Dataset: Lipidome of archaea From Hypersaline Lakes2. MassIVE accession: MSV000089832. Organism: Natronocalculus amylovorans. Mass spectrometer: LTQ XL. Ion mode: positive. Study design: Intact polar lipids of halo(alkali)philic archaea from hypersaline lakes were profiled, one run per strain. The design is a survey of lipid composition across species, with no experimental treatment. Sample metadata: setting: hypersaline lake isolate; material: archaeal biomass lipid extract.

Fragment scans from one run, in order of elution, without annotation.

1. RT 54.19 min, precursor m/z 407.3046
360.198 / 100,
361.219 / 24,
362.201 / 3

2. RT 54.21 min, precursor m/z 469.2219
384.033 / 100,
451.031 / 54,
467.060 / 32,
385.015 / 20,
449.108 / 20,
452.014 / 16,
453.049 / 13,
422.214 / 13,
430.878 / 10,
449.877 / 10,
422.930 / 10,
283.138 / 9,
249.048 / 9,
421.487 / 9,
432.828 / 8,
458.674 / 7,
338.178 / 7,
408.938 / 6,
431.780 / 5,
424.923 / 5,
407.036 / 5,
339.091 / 5,
251.042 / 4,
435.067 / 4,
460.878 / 4,
459.732 / 3,
254.934 / 3,
434.124 / 3,
461.887 / 3

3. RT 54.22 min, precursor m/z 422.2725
420.115 / 100,
404.942 / 52,
239.133 / 43,
403.084 / 40,
86.086 / 27,
376.133 / 21,
403.985 / 20,
363.030 / 19,
374.759 / 18,
352.900 / 10,
406.107 / 10,
387.009 / 9,
385.428 / 9,
362.025 / 8,
126.982 / 8,
361.067 / 7,
275.924 / 7,
377.104 / 7,
402.088 / 6,
414.696 / 6,
354.891 / 6,
374.069 / 6,
377.957 / 5,
240.140 / 5,
286.998 / 5,
237.049 / 5,
275.023 / 5,
234.966 / 4,
346.930 / 4,
149.038 / 4,
336.153 / 4,
277.121 / 4,
313.058 / 4,
193.088 / 4,
279.098 / 4,
171.096 / 3

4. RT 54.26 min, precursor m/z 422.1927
420.023 / 100,
405.081 / 70,
239.087 / 33,
402.824 / 32,
403.954 / 19,
362.985 / 17,
86.092 / 14,
360.762 / 13,
376.941 / 9,
361.932 / 9,
353.317 / 9,
275.881 / 9,
376.131 / 8,
171.030 / 8,
386.017 / 8,
354.791 / 7,
413.487 / 7,
387.104 / 6,
401.701 / 6,
384.404 / 5,
240.113 / 5,
406.029 / 4,
127.157 / 4,
385.137 / 3,
167.021 / 3,
235.046 / 3,
336.115 / 3,
274.835 / 3,
318.123 / 3,
379.309 / 3,
313.100 / 3,
184.043 / 3

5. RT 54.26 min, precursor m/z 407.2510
360.206 / 100,
361.198 / 23

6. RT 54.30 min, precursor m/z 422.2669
420.010 / 100,
403.036 / 40,
405.070 / 39,
404.251 / 32,
86.106 / 30,
239.043 / 28,
374.868 / 24,
377.004 / 20,
376.062 / 19,
384.869 / 13,
361.064 / 12,
363.048 / 12,
352.756 / 10,
240.096 / 9,
170.926 / 8,
405.998 / 8,
387.170 / 7,
354.701 / 7,
274.938 / 7,
385.972 / 7,
293.034 / 6,
235.093 / 6,
378.084 / 5,
322.911 / 5,
402.309 / 5,
345.023 / 5,
349.002 / 5,
373.982 / 5,
353.923 / 4,
168.911 / 4,
303.100 / 4,
369.046 / 4,
224.941 / 4,
321.085 / 4,
335.231 / 4,
413.471 / 3

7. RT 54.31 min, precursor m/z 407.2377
360.129 / 100,
361.194 / 27,
362.212 / 4

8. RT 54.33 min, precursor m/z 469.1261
383.993 / 100,
451.089 / 59,
467.013 / 40,
448.991 / 22,
385.151 / 22,
452.135 / 22,
422.169 / 19,
249.021 / 16,
452.954 / 15,
449.993 / 14,
430.797 / 14,
338.205 / 11,
423.126 / 9,
432.977 / 8,
407.062 / 8,
431.922 / 8,
250.969 / 8,
424.831 / 6,
283.022 / 6,
420.903 / 6,
459.471 / 5,
288.725 / 5,
408.972 / 4,
398.825 / 4,
423.939 / 4,
382.023 / 4,
426.095 / 4,
434.825 / 3,
434.028 / 3,
396.955 / 3,
411.950 / 3,
400.714 / 3,
339.220 / 3

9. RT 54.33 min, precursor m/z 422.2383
420.114 / 100,
405.079 / 54,
239.041 / 34,
403.140 / 32,
402.265 / 24,
86.043 / 21,
376.062 / 20,
363.154 / 15,
404.080 / 14,
377.155 / 11,
374.718 / 10,
336.118 / 8,
362.381 / 8,
352.817 / 8,
171.184 / 7,
354.801 / 7,
387.113 / 7,
148.996 / 6,
361.290 / 6,
374.043 / 6,
240.022 / 5,
385.946 / 5,
275.761 / 5,
392.099 / 5,
412.037 / 5,
406.065 / 4,
406.713 / 4,
308.669 / 4,
359.207 / 4,
215.083 / 4,
381.453 / 4,
384.958 / 4,
279.092 / 4,
360.289 / 3,
127.145 / 3,
248.849 / 3

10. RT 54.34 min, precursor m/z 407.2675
360.139 / 100,
361.163 / 27,
362.216 / 3

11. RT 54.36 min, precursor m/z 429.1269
383.949 / 100,
384.974 / 22,
338.185 / 14,
382.048 / 10,
411.862 / 10,
411.064 / 7,
235.014 / 5,
336.166 / 4,
356.004 / 4,
408.912 / 4,
339.204 / 3,
366.185 / 3

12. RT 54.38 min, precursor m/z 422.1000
420.125 / 100,
404.979 / 57,
402.979 / 52,
239.103 / 31,
403.999 / 19,
402.155 / 17,
376.101 / 15,
374.911 / 15,
86.082 / 14,
384.938 / 14,
387.029 / 12,
376.946 / 10,
361.075 / 10,
373.919 / 9,
406.005 / 8,
352.740 / 8,
362.361 / 8,
355.060 / 7,
354.256 / 7,
275.808 / 7,
274.863 / 7,
378.118 / 6,
363.025 / 6,
360.080 / 5,
364.931 / 5,
336.361 / 5,
148.990 / 4,
252.922 / 4,
333.203 / 4,
411.758 / 4,
171.150 / 4,
293.003 / 3,
332.023 / 3,
169.184 / 3

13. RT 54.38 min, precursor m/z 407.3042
360.114 / 100,
361.061 / 25,
362.215 / 4

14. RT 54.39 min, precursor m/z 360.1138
314.867 / 100,
283.203 / 73,
210.254 / 57,
305.236 / 42,
341.935 / 32,
293.194 / 27,
344.930 / 23,
256.870 / 22,
304.201 / 18

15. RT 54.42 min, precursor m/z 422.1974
420.016 / 100,
403.054 / 48,
239.068 / 36,
404.288 / 36,
405.132 / 35,
377.050 / 17,
374.935 / 17,
86.116 / 16,
362.993 / 13,
352.916 / 11,
384.962 / 11,
376.138 / 11,
402.151 / 9,
361.030 / 8,
387.081 / 8,
360.161 / 6,
275.098 / 6,
405.966 / 6,
149.003 / 6,
373.936 / 6,
275.973 / 6,
240.078 / 5,
354.819 / 5,
362.012 / 5,
310.221 / 5,
308.001 / 5,
386.188 / 4,
170.969 / 4,
127.160 / 4,
284.950 / 4,
167.186 / 4,
235.105 / 4,
377.957 / 4,
133.002 / 3,
359.132 / 3,
330.975 / 3

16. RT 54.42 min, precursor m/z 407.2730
360.156 / 100,
361.164 / 24,
362.179 / 4

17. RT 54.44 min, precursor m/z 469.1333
384.066 / 100,
451.071 / 51,
467.119 / 36,
448.984 / 25,
450.230 / 23,
452.077 / 19,
385.104 / 17,
453.108 / 12,
430.898 / 11,
421.978 / 11,
248.982 / 11,
422.982 / 9,
433.138 / 9,
432.295 / 8,
338.361 / 8,
407.047 / 7,
283.036 / 7,
425.174 / 6,
383.101 / 5,
458.740 / 5,
435.001 / 5,
402.729 / 4,
408.857 / 4,
460.035 / 4,
424.150 / 4,
434.213 / 4,
397.021 / 3,
339.209 / 3,
400.822 / 3

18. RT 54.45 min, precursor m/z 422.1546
420.087 / 100,
403.039 / 57,
239.054 / 48,
405.138 / 48,
404.034 / 34,
402.377 / 20,
352.688 / 19,
376.065 / 15,
374.857 / 15,
240.162 / 12,
362.996 / 12,
376.960 / 12,
360.902 / 11,
387.003 / 10,
385.168 / 9,
414.661 / 9,
362.010 / 8,
406.078 / 8,
373.947 / 6,
276.010 / 6,
348.125 / 6,
234.843 / 6,
293.165 / 5,
360.200 / 5,
295.014 / 5,
359.253 / 5,
308.855 / 5,
386.148 / 4,
354.812 / 4,
350.249 / 4,
127.087 / 4,
348.979 / 4,
368.797 / 4,
128.152 / 3,
209.150 / 3,
288.985 / 3

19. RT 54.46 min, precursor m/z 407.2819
360.189 / 100,
361.229 / 27,
362.170 / 3

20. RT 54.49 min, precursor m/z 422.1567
420.029 / 100,
405.046 / 62,
402.959 / 61,
239.080 / 45,
404.052 / 24,
86.102 / 24,
376.997 / 20,
363.180 / 19,
374.935 / 17,
376.124 / 17,
387.149 / 12,
374.323 / 10,
384.783 / 9,
362.109 / 9,
360.953 / 8,
357.237 / 7,
127.060 / 7,
234.995 / 6,
377.928 / 5,
149.056 / 5,
333.269 / 4,
240.148 / 4,
415.200 / 4,
275.143 / 4,
316.988 / 4,
320.092 / 4,
379.118 / 4,
354.032 / 4,
367.323 / 4,
107.114 / 4,
167.028 / 4,
360.102 / 3,
405.972 / 3,
168.896 / 3,
303.099 / 3,
128.155 / 3

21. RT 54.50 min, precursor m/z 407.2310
360.148 / 100,
361.192 / 28,
362.240 / 4

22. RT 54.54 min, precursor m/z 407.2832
360.155 / 100,
361.119 / 27,
362.228 / 4

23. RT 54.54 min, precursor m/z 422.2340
420.060 / 100,
405.055 / 72,
403.027 / 54,
238.951 / 43,
404.041 / 31,
377.055 / 19,
375.983 / 19,
363.029 / 13,
361.946 / 12,
352.963 / 12,
386.986 / 11,
149.026 / 9,
402.009 / 9,
384.728 / 9,
171.016 / 7,
240.109 / 6,
360.997 / 6,
274.901 / 6,
127.077 / 6,
340.999 / 5,
275.729 / 5,
167.004 / 5,
349.081 / 5,
133.163 / 5,
338.305 / 4,
414.675 / 4,
354.934 / 4,
195.075 / 3,
258.964 / 3,
379.030 / 3,
364.673 / 3,
225.241 / 3,
385.930 / 3,
313.139 / 3,
293.957 / 3,
383.694 / 3

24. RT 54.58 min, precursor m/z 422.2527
420.067 / 100,
405.078 / 63,
402.891 / 44,
239.091 / 29,
86.119 / 20,
404.062 / 19,
352.760 / 17,
376.077 / 15,
360.854 / 11,
376.961 / 10,
363.100 / 9,
127.065 / 8,
374.915 / 7,
362.153 / 7,
275.147 / 7,
377.848 / 6,
354.844 / 6,
240.074 / 5,
374.037 / 5,
384.960 / 5,
391.167 / 5,
337.202 / 4,
195.012 / 4,
406.150 / 4,
275.986 / 4,
359.821 / 4,
295.273 / 4,
293.022 / 4,
171.069 / 4,
313.238 / 3,
332.204 / 3,
148.889 / 3,
365.136 / 3,
385.854 / 3,
167.167 / 3

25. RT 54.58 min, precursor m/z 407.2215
360.100 / 100,
361.236 / 27

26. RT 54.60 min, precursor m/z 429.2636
383.944 / 100,
385.092 / 22,
338.203 / 13,
411.782 / 11,
382.077 / 8,
355.975 / 6,
410.987 / 5,
336.209 / 5,
235.076 / 4,
412.999 / 4

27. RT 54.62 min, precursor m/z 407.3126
360.177 / 100,
361.150 / 24,
362.124 / 4

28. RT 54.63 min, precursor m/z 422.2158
420.081 / 100,
403.232 / 46,
405.112 / 37,
404.430 / 34,
239.126 / 31,
363.123 / 23,
374.832 / 17,
376.087 / 12,
376.842 / 9,
387.067 / 8,
341.260 / 7,
355.011 / 6,
294.129 / 6,
275.197 / 6,
353.890 / 6,
414.857 / 6,
276.002 / 5,
352.667 / 5,
384.980 / 5,
361.944 / 5,
355.885 / 5,
240.162 / 4,
107.065 / 4,
360.134 / 4,
204.800 / 4,
234.866 / 4,
127.153 / 4,
405.891 / 4,
393.323 / 4,
284.916 / 4,
327.120 / 3,
361.015 / 3,
277.063 / 3,
378.036 / 3

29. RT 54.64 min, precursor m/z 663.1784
607.149 / 100,
551.130 / 17,
608.197 / 14

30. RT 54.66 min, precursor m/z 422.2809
420.048 / 100,
405.060 / 57,
402.879 / 38,
239.051 / 37,
86.105 / 31,
404.047 / 24,
352.859 / 14,
377.024 / 13,
362.962 / 11,
360.997 / 11,
374.862 / 10,
376.145 / 10,
387.106 / 10,
362.301 / 10,
235.010 / 8,
360.053 / 8,
406.037 / 7,
307.104 / 7,
341.115 / 6,
354.854 / 6,
335.984 / 5,
386.082 / 5,
385.086 / 4,
149.082 / 4,
276.022 / 4,
363.848 / 4,
334.971 / 4,
133.069 / 4,
208.772 / 4,
342.114 / 3,
293.205 / 3,
223.187 / 3,
167.157 / 3
